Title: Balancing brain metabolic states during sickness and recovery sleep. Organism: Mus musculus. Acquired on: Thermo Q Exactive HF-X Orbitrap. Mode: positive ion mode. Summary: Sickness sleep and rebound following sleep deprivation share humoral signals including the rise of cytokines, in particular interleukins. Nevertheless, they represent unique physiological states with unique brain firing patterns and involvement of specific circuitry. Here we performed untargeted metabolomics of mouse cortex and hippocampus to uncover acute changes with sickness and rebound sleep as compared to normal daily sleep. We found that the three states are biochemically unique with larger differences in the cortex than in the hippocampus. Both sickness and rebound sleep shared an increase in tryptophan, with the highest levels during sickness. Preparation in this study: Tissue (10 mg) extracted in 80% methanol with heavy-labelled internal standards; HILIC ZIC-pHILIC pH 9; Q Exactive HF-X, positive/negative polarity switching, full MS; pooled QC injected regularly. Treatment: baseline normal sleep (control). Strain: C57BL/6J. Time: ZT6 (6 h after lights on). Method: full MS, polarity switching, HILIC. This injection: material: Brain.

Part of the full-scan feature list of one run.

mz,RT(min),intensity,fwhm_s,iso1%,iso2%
191.1039,6.44,6.0e5,10,-,-
222.0985,6.44,6.0e5,12,-,-
183.1241,6.44,6.0e5,12,-,-
154.1073,6.44,5.9e5,7,-,-
185.1033,6.44,5.9e5,12,-,-
168.0880,6.44,5.8e5,12,-,-
109.0760,6.44,5.8e5,7,-,-
168.0688,6.44,5.6e5,127,-,-
155.0815,6.44,5.6e5,5,-,-
89.0709,6.44,5.5e5,15,-,-
154.0611,6.44,5.5e5,10,-,-
195.1228,6.44,5.4e5,31,-,-
139.0614,6.44,5.4e5,12,-,-
114.0549,6.44,5.3e5,5,-,-
243.1351,6.44,5.3e5,10,-,-
242.1144,6.44,5.3e5,10,-,-
168.1131,6.44,5.2e5,12,-,-
275.1246,6.44,5.1e5,8,-,-
234.0984,6.44,5.1e5,10,-,-
200.0930,6.44,5.1e5,11,-,-
246.1344,6.44,5.1e5,8,-,-
139.0501,6.44,5.0e5,12,-,-
207.0987,6.44,5.0e5,10,-,-
196.1080,6.44,4.9e5,10,-,-
272.1250,6.44,4.9e5,7,-,-
244.1186,6.44,4.8e5,8,-,-
194.0921,6.44,4.7e5,12,-,-
173.1033,6.44,4.7e5,12,-,-
85.0396,6.44,4.7e5,14,-,-
186.0873,6.44,4.6e5,10,-,-
127.0502,6.44,4.6e5,6,-,-
256.1301,6.44,4.5e5,10,-,-
89.0345,6.44,4.5e5,7,-,-
130.0611,6.44,4.4e5,7,-,-
273.1453,6.44,4.3e5,9,-,-
212.1129,6.44,4.2e5,6,-,-
198.0872,6.44,4.2e5,8,-,-
159.0763,6.44,4.2e5,11,-,-
85.0509,6.44,4.0e5,9,-,-
251.1261,6.44,4.0e5,9,-,-
142.0975,6.44,3.9e5,12,-,-
274.1407,6.44,3.9e5,10,-,-
153.0658,6.44,3.9e5,8,-,-
189.0770,6.44,3.8e5,11,-,-
226.1296,6.44,3.8e5,12,-,-
172.0715,6.44,3.8e5,12,-,-
254.1145,6.44,3.7e5,11,-,-
208.1079,6.44,3.7e5,17,-,-
263.1248,6.44,3.6e5,12,-,-
219.1240,6.44,3.5e5,12,-,-
211.0825,6.44,3.5e5,12,-,-
208.0830,6.44,3.5e5,12,-,-
115.0865,6.44,3.5e5,14,-,-
85.0760,6.44,3.2e5,14,-,-
120.0556,6.44,3.0e5,10,-,-
262.1295,6.44,2.9e5,12,-,-
132.0768,6.44,2.9e5,12,-,-
219.1353,6.44,2.8e5,12,-,-
205.0855,6.44,2.5e5,23,-,-
71.0491,6.44,2.4e5,6,-,-
223.1294,6.44,2.3e5,8,-,-
160.0717,6.44,2.0e5,12,-,-
156.0874,6.48,8.5e5,6,-,-
156.0558,6.48,8.4e5,6,-,-
204.0880,6.48,5.9e5,14,-,-
113.0821,6.48,5.4e5,12,-,-
138.0775,6.48,4.8e5,12,-,-
180.0767,6.48,4.3e5,10,-,-
285.2977,6.48,1.7e5,19,-,-
136.0617,6.48,1.5e5,45,-,-
300.1437,6.48,1.3e5,103,-,-
155.0751,6.50,2.0e6,11,18,53
222.1252,6.50,9.7e5,14,-,-
367.1594,6.50,5.2e5,12,-,-
394.2034,6.50,2.8e5,9,-,-
211.1369,6.50,1.8e5,66,-,-
213.1232,6.50,1.2e5,26,-,-
137.0452,6.52,7.9e5,9,-,-
116.0818,6.52,5.7e5,12,-,-
199.1189,6.52,3.4e5,12,-,-
157.0645,6.52,1.9e5,12,-,-
108.0599,6.52,1.9e5,12,-,-
132.0655,6.52,1.9e5,17,-,-
107.0654,6.54,1.2e6,11,-,-
140.0442,6.54,6.4e5,12,-,-
91.0397,6.54,5.1e5,12,-,-
111.0591,6.54,2.1e5,14,-,-
212.1493,6.54,1.2e5,50,-,-
144.1100,6.54,1.2e5,93,-,-
156.0562,6.56,8.2e5,8,-,-
234.0493,6.56,3.3e5,12,-,-
105.0697,6.56,1.3e5,24,-,-
396.0814,6.63,1.8e5,8,-,-
379.0547,6.65,3.0e5,8,-,-
262.1434,6.65,1.8e5,60,-,-
315.1579,6.67,8.6e5,93,-,-
212.1061,6.67,2.2e5,5,-,-
105.0693,6.71,1.2e5,59,-,-
125.0362,6.75,7.0e5,19,-,-
97.0049,6.75,1.9e5,17,-,-
178.9861,6.75,1.7e5,31,-,-
140.1433,6.77,1.3e6,20,8,-
98.0712,6.77,3.3e5,5,-,-
314.9825,6.77,1.9e5,11,-,-
316.1614,6.77,1.4e5,47,-,-
184.1695,6.77,1.3e5,20,-,-
256.1652,6.78,2.4e5,77,-,-
719.0567,6.78,1.8e5,12,-,-
212.0901,6.80,1.1e6,18,-,-
715.0628,6.80,5.7e5,12,-,-
717.0598,6.80,3.6e5,11,-,-
125.0110,6.80,2.6e5,70,-,-
373.9494,6.80,2.0e5,15,-,-
181.1222,6.80,1.4e5,101,-,-
127.0389,6.80,1.2e5,34,-,-
137.0961,6.80,1.2e5,31,-,-
313.9828,6.82,1.1e6,11,-,-
713.0658,6.82,7.6e5,11,-,-
711.0687,6.82,5.6e5,11,-,-
204.0531,6.82,3.6e5,39,-,-
709.0716,6.82,3.1e5,12,-,-
212.1129,6.82,2.0e5,9,-,-
178.1073,6.82,1.9e5,11,-,-
193.0947,6.82,1.7e5,44,-,-
164.9705,6.82,1.7e5,11,-,-
295.9723,6.82,1.6e5,14,-,-
135.1015,6.84,2.8e6,23,-,-
212.0895,6.84,1.2e6,29,-,-
312.9864,6.84,2.5e5,14,-,-
125.0709,6.86,2.9e6,6,-,-
224.1279,6.88,2.3e6,20,-,-
250.9875,6.88,1.4e5,26,-,-
124.0998,6.90,5.1e5,6,-,-
123.0845,6.90,1.5e5,31,-,-
209.1537,6.92,1.2e5,47,-,-
212.1194,6.95,8.8e5,33,-,-
212.0727,6.95,2.4e5,6,-,-
139.0501,6.97,3.7e5,56,-,-
141.0311,6.97,1.4e5,19,-,-
212.9960,6.97,1.2e5,33,-,-
423.1823,6.99,9.4e5,66,17,12
135.1015,7.01,2.8e6,10,-,-
212.0702,7.01,9.8e5,31,-,-
146.0811,7.01,1.5e5,50,-,-
125.0708,7.03,2.9e6,12,-,-
122.0811,7.05,3.0e6,14,-,-
212.0678,7.07,4.2e5,6,-,-
194.1021,7.07,2.4e5,12,-,-
86.0600,7.09,1.5e6,32,-,-
135.1015,7.11,2.8e6,6,-,-
212.1008,7.11,1.1e6,77,-,-
186.1851,7.11,2.6e5,26,-,-
129.1021,7.11,1.8e5,22,-,-
76.0878,7.11,1.6e5,10,-,-
123.0967,7.13,1.6e6,11,-,-
215.0941,7.13,4.9e5,87,-,-
335.1872,7.13,3.8e5,12,-,-
362.2311,7.13,3.4e5,15,-,-
126.1042,7.13,3.0e5,9,-,-
165.1267,7.13,2.5e5,12,-,-
212.0767,7.13,2.5e5,17,-,-
202.0772,7.13,2.4e5,11,-,-
201.1959,7.13,1.2e5,15,-,-
212.1196,7.14,9.9e5,18,-,-
174.1600,7.14,2.5e5,17,-,-
622.4916,7.14,1.9e5,10,-,-
594.4603,7.14,1.3e5,6,-,-
122.0812,7.18,3.1e6,7,-,-
162.0760,7.18,1.6e6,11,5,-
335.1096,7.18,4.9e5,11,-,-
196.0802,7.18,4.4e5,145,-,-
650.5224,7.18,1.8e5,7,-,-
145.0494,7.18,1.3e5,15,-,-
190.1073,7.20,2.5e6,101,-,-
212.1140,7.20,1.8e5,12,-,-
91.0542,7.22,8.9e5,112,-,-
156.0721,7.22,5.9e5,5,-,-
139.1190,7.22,4.9e5,5,-,-
112.0868,7.22,4.0e5,5,-,-
137.0808,7.22,3.7e5,5,-,-
126.0549,7.22,1.9e5,36,-,-
132.0767,7.22,1.3e5,31,-,-
135.1015,7.24,2.9e6,9,-,-
119.0896,7.24,4.0e5,159,-,-
282.1460,7.24,2.7e5,10,-,-
392.9598,7.24,1.3e5,30,-,-
152.1281,7.26,1.6e6,66,-,-
314.9824,7.26,1.4e5,11,-,-
198.0971,7.26,1.2e5,28,-,-
212.1112,7.28,1.8e5,15,-,-
122.0809,7.30,1.2e6,9,-,-
212.0717,7.30,5.4e5,6,-,-
88.1120,7.30,1.5e5,82,-,-
122.0944,7.31,1.8e6,6,-,-
121.0874,7.31,1.6e6,6,-,-
112.0869,7.31,5.2e5,9,-,-
98.0712,7.31,5.0e5,10,-,-
140.0818,7.31,3.1e5,8,-,-
137.0808,7.31,2.7e5,11,-,-
110.0712,7.31,1.8e5,7,-,-
